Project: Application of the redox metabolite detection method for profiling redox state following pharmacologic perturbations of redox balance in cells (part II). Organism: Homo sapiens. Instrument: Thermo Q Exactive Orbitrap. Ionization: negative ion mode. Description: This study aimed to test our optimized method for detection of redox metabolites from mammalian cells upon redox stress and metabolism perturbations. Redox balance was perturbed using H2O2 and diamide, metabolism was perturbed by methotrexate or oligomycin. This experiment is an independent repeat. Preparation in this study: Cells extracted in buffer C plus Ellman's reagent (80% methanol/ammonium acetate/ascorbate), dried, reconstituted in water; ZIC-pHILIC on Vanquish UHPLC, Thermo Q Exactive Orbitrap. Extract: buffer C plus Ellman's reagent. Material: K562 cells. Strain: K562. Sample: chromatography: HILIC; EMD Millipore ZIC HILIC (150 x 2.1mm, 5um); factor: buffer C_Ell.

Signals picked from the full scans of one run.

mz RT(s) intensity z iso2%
387.061 497 6.5e4 - -
507.056 497 5.7e4 - -
372.992 497 5.7e4 - -
123.999 499 7.2e5 - -
138.968 499 6.4e5 - -
154.963 499 5.3e5 - -
108.004 499 5.1e5 - -
70.557 499 2.8e5 - -
151.994 499 2.6e5 - -
320.983 499 1.6e5 - -
125.007 499 1.5e5 - -
79.249 499 1.5e5 - -
660.980 499 1.2e5 1 -
531.000 499 1.2e5 - -
369.050 499 8.8e4 - -
107.991 499 8.8e4 - -
72.998 499 8.0e4 - -
145.051 499 7.9e4 - -
548.977 499 7.8e4 - -
127.077 499 7.6e4 - -
354.948 499 7.4e4 - -
464.017 499 6.5e4 - -
294.983 499 6.5e4 - -
263.058 499 6.0e4 - -
672.940 500 1.6e5 1 30
678.958 501 7.6e5 1 18
396.918 501 2.2e5 - -
260.998 501 2.1e5 - -
70.556 501 2.1e5 - -
528.079 501 1.6e5 - -
114.476 501 1.1e5 - -
527.028 501 1.1e5 - -
593.942 501 1.0e5 - -
140.984 501 9.1e4 - -
252.936 501 8.7e4 - -
380.987 501 8.2e4 - -
249.150 501 8.0e4 - -
72.999 501 7.7e4 - -
312.994 501 7.3e4 - -
220.147 501 6.9e4 - -
589.022 501 6.6e4 - -
547.976 502 2.5e5 - -
134.895 503 7.1e5 - -
509.018 503 6.4e5 1 9
309.047 503 4.6e5 1 -
78.919 503 4.1e5 - -
213.982 503 3.5e5 - -
132.868 503 3.4e5 - -
381.085 503 2.9e5 1 -
398.915 503 2.3e5 1 -
491.008 503 2.0e5 1 -
317.016 503 1.8e5 - -
262.996 503 1.7e5 - -
379.016 503 1.7e5 - -
230.962 503 1.4e5 - -
277.944 503 1.3e5 - -
290.955 503 1.2e5 - -
391.033 503 1.1e5 - -
220.049 503 1.0e5 - -
254.933 503 1.0e5 - -
422.004 503 1.0e5 - -
414.969 503 9.3e4 - -
447.018 503 9.0e4 - -
347.027 503 8.6e4 - -
271.960 503 8.3e4 - -
497.017 503 8.1e4 - -
274.948 503 8.1e4 - -
550.060 503 7.7e4 - -
390.915 503 7.6e4 - -
396.096 503 7.6e4 - -
330.040 503 7.4e4 - -
524.029 503 7.2e4 - -
239.140 503 7.1e4 - -
335.027 503 6.3e4 - -
381.032 504 3.8e5 1 -
281.052 504 1.8e5 - -
288.957 504 1.3e5 - -
80.917 505 4.8e5 - -
462.005 505 2.1e5 - -
224.941 505 1.9e5 - -
320.092 505 1.9e5 - -
136.892 505 1.9e5 - -
340.969 505 1.8e5 - -
419.988 505 1.3e5 - -
334.059 505 1.2e5 - -
405.008 505 1.0e5 - -
694.925 505 8.4e4 - -
380.089 505 8.3e4 - -
371.067 505 7.5e4 - -
226.961 505 7.3e4 - -
681.957 505 6.8e4 - -
269.962 505 6.2e4 - -
372.013 505 5.8e4 - -
608.087 505 5.7e4 - -
396.932 506 2.1e5 - -
357.069 506 1.1e5 - -
465.028 506 9.4e4 - -
157.037 507 9.1e5 - -
337.042 507 4.7e5 1 -
401.058 507 2.4e5 - -
700.939 507 1.8e5 - -
319.031 507 1.4e5 - -
398.929 507 1.4e5 - -
316.068 507 1.1e5 - -
456.887 507 1.1e5 - -
364.053 507 1.0e5 1 -
322.083 507 8.8e4 - -
399.042 507 7.9e4 - -
390.049 507 7.3e4 - -
392.912 507 5.6e4 - -
383.048 509 5.6e5 1 -
258.982 510 7.6e5 1 101
230.998 510 6.2e5 1 -
182.988 510 6.2e5 - -
362.993 510 4.4e5 - -
426.938 510 2.8e5 - -
228.982 510 2.5e5 - -
257.982 510 2.4e5 - -
194.059 510 2.4e5 - -
169.992 510 2.3e5 - -
382.064 510 2.1e5 - -
193.024 510 2.0e5 - -
230.004 510 1.9e5 - -
248.054 510 1.9e5 - -
291.036 510 1.9e5 - -
223.997 510 1.7e5 - -
275.013 510 1.5e5 - -
328.169 510 1.3e5 - -
229.012 510 1.3e5 - -
247.046 510 1.2e5 - -
261.062 510 1.1e5 - -
399.201 510 1.1e5 - -
374.938 510 9.5e4 - -
229.083 510 9.5e4 - -
547.088 510 7.6e4 - -
247.994 510 7.4e4 - -
300.040 510 7.0e4 - -
546.958 511 2.9e5 - -
88.004 512 1.0e6 - -
326.065 512 9.5e5 1 39
182.010 512 6.1e5 - -
146.867 512 5.8e5 - -
130.889 512 5.4e5 - -
128.892 512 5.3e5 - -
144.870 512 5.1e5 - -
70.946 512 2.9e5 - -
321.049 512 2.8e5 - -
227.012 512 2.8e5 - -
145.003 512 2.1e5 - -
127.004 512 2.1e5 - -
145.061 512 1.7e5 - -
113.991 512 1.6e5 - -
249.025 512 1.4e5 - -
285.956 512 1.4e5 - -
226.905 512 1.4e5 - -
150.887 512 1.3e5 - -
254.015 512 1.3e5 - -
227.087 512 1.2e5 - -
222.992 512 1.2e5 - -
269.880 512 1.2e5 - -
358.127 512 1.1e5 - -
548.954 512 1.1e5 - -
270.798 512 1.1e5 - -
368.057 512 8.9e4 - -
246.010 512 8.6e4 - -
332.056 512 7.7e4 - -
268.801 513 1.2e5 - -
227.006 514 5.8e5 - -
246.057 514 5.7e5 - -
105.019 514 5.1e5 - -
160.025 514 4.0e5 - -
72.943 514 3.7e5 - -
170.833 514 2.8e5 - -
247.040 514 2.6e5 - -
103.999 514 1.9e5 - -
283.959 514 1.3e5 - -
74.940 514 1.2e5 - -
403.094 514 1.1e5 - -
227.104 514 1.1e5 - -
118.015 514 1.0e5 - -
365.995 514 8.8e4 - -
245.114 514 8.8e4 - -
547.960 514 8.5e4 - -
641.715 514 8.3e4 - -
283.030 514 7.7e4 - -
561.971 515 9.0e4 - -
83.014 516 7.5e5 - -
174.041 516 7.5e5 - -
162.839 516 7.4e5 - -
160.842 516 7.2e5 - -
229.977 516 6.3e5 - -
247.004 516 3.8e5 - -
124.988 516 3.3e5 - -
286.003 516 3.0e5 1 -
134.046 516 2.7e5 - -
164.836 516 2.4e5 - -
239.077 516 1.9e5 - -
233.044 516 1.8e5 - -
323.063 516 1.8e5 - -
170.997 516 1.7e5 - -
293.011 516 1.3e5 - -
347.076 516 1.1e5 - -
247.994 516 9.9e4 - -
277.057 516 8.2e4 - -
377.087 516 7.8e4 - -
369.122 517 1.0e5 - -
197.808 518 1.0e6 - -
366.110 518 8.7e5 - -
112.012 518 3.4e5 - -
397.080 518 2.5e5 1 -
84.009 518 2.4e5 - -
226.982 518 2.4e5 - -
134.865 518 2.2e5 - -
547.169 518 1.3e5 - -
371.084 518 1.1e5 - -
242.007 518 9.4e4 - -
411.014 518 8.1e4 - -
380.048 518 8.0e4 - -
559.134 518 8.0e4 - -
245.078 518 7.9e4 - -
267.072 518 7.1e4 - -
422.231 518 6.9e4 - -
364.053 518 6.8e4 - -
395.085 518 6.4e4 - -
225.994 518 6.2e4 - -
227.035 518 6.1e4 - -
327.058 519 1.7e5 - -
350.032 519 1.5e5 - -
195.811 520 7.3e5 - -
199.805 520 4.5e5 - -
439.149 520 4.5e5 - -
355.053 520 4.1e5 1 -
305.052 520 2.8e5 - -
74.025 520 2.4e5 - -
164.028 520 2.2e5 - -
396.096 520 1.9e5 - -
201.803 520 1.7e5 - -
351.075 520 1.7e5 1 -
162.041 520 1.5e5 - -
378.086 520 1.3e5 - -
123.062 520 1.3e5 - -
322.083 520 1.1e5 - -
574.095 520 1.0e5 - -
352.029 520 1.0e5 - -
239.963 520 1.0e5 - -
429.153 520 9.3e4 - -
483.098 520 8.9e4 - -
447.139 520 8.0e4 - -
413.040 520 7.5e4 - -
241.960 520 7.1e4 - -
310.104 520 6.9e4 - -
245.959 520 6.9e4 - -
350.078 520 5.6e4 - -
323.080 521 2.7e5 1 -
371.020 521 1.2e5 - -
228.064 522 3.1e5 - -
101.061 522 1.8e5 - -
549.175 522 1.7e5 - -
194.049 522 1.5e5 - -
481.102 522 1.4e5 - -
335.017 522 1.3e5 - -
448.124 522 1.2e5 - -
364.119 522 1.0e5 - -
205.160 522 9.4e4 - -
310.078 522 7.6e4 - -
417.189 522 6.5e4 - -
355.068 522 6.5e4 - -
375.155 522 6.1e4 - -
245.114 522 5.9e4 - -
226.040 522 5.7e4 - -
230.067 522 5.6e4 - -
680.250 524 1.5e5 1 42
166.039 525 6.2e5 - -
328.117 525 5.8e5 - -
554.213 525 4.6e5 1 38
297.109 525 2.6e5 - -
316.117 525 2.2e5 - -
423.142 525 1.3e5 - -
440.153 525 1.0e5 - -
98.025 525 9.8e4 - -
187.098 525 9.6e4 - -
346.090 525 9.5e4 - -
428.110 525 9.4e4 - -
269.249 525 9.2e4 - -
386.123 525 8.7e4 - -
241.072 525 7.9e4 - -
299.106 525 7.8e4 - -
331.046 525 7.5e4 - -
332.057 525 6.6e4 - -
484.100 525 6.3e4 - -
664.120 526 8.6e5 1 8
226.049 526 2.3e5 - -
302.101 526 6.4e4 - -
211.002 527 3.2e5 - -
114.056 527 2.7e5 - -
168.036 527 2.7e5 - -
298.115 527 2.0e5 - -
690.321 527 1.7e5 1 24
78.959 527 1.3e5 - -
215.024 527 1.2e5 - -
159.066 527 1.1e5 - -
249.109 527 1.1e5 - -
235.122 527 1.1e5 - -
291.073 527 1.1e5 - -
297.883 527 1.1e5 - -
346.128 527 1.1e5 - -
411.166 527 9.8e4 - -
152.996 527 9.7e4 - -
239.060 527 8.8e4 - -
588.176 527 8.5e4 1 -
445.125 527 8.1e4 - -
116.072 527 7.9e4 - -
430.113 527 7.9e4 - -
245.053 527 7.8e4 - -
223.029 527 7.8e4 - -
644.271 527 6.5e4 - -
369.050 527 6.4e4 - -
619.206 527 5.7e4 - -
288.120 528 2.8e5 - -
295.885 528 1.6e5 - -
559.249 528 1.3e5 - -
649.307 528 9.0e4 - -
341.151 528 6.7e4 - -
283.114 529 6.5e5 1 -
383.101 529 5.9e5 - -
188.021 529 4.3e5 - -
304.079 529 4.1e5 1 -
436.160 529 3.5e5 1 -
354.094 529 2.9e5 - -
140.983 529 2.4e5 - -
152.044 529 2.3e5 - -
331.555 529 2.1e5 - -
382.105 529 1.8e5 - -
261.132 529 1.8e5 - -
254.016 529 1.7e5 - -
152.989 529 1.7e5 - -
224.057 529 1.6e5 - -
328.079 529 1.5e5 - -
264.161 529 1.3e5 - -
177.041 529 1.0e5 - -
353.037 529 9.3e4 - -
561.184 529 8.1e4 - -
319.091 529 7.9e4 - -
387.155 529 7.9e4 - -
131.048 529 7.6e4 - -
238.128 529 6.9e4 - -
249.150 529 6.7e4 - -
339.058 529 6.5e4 - -
321.105 529 6.4e4 - -
329.121 529 6.2e4 - -
192.989 529 6.1e4 - -
335.055 529 5.7e4 - -
319.079 529 5.5e4 - -
311.062 530 5.8e4 - -
143.108 531 7.2e5 1 -
397.089 531 5.6e5 - -
163.074 531 2.6e5 - -
387.079 531 2.2e5 - -
339.075 531 1.7e5 - -
190.018 531 1.6e5 - -
212.065 531 1.6e5 - -
357.047 531 1.3e5 - -
387.061 531 8.1e4 - -
399.083 531 8.1e4 - -
282.252 531 8.0e4 - -
277.033 531 7.9e4 - -
250.145 531 7.1e4 - -
230.013 531 6.9e4 - -
409.100 531 6.8e4 - -
540.217 531 6.7e4 - -
369.085 531 6.2e4 - -
253.057 531 6.1e4 - -
322.090 531 5.8e4 - -
107.036 531 5.5e4 - -
357.068 532 6.9e5 1 -
224.065 532 1.5e5 - -
168.013 533 5.8e5 - -
352.094 533 5.7e5 - -
139.979 533 3.4e5 - -
293.036 533 2.1e5 - -
307.115 533 2.0e5 - -
81.046 533 1.9e5 - -
197.943 533 1.8e5 - -
211.083 533 1.4e5 - -
162.041 533 1.3e5 - -
341.073 533 9.9e4 - -
247.059 533 9.0e4 - -
364.057 533 8.6e4 - -
355.095 533 7.9e4 - -
373.063 533 6.9e4 - -
237.062 533 6.6e4 - -
338.079 533 6.2e4 - -
243.028 533 6.1e4 - -
227.993 533 5.7e4 - -
506.106 533 5.7e4 - -
375.079 534 1.0e5 - -
302.959 535 8.9e5 - -
166.054 535 4.3e5 - -
95.934 535 3.6e5 - -
199.171 535 2.9e5 - -
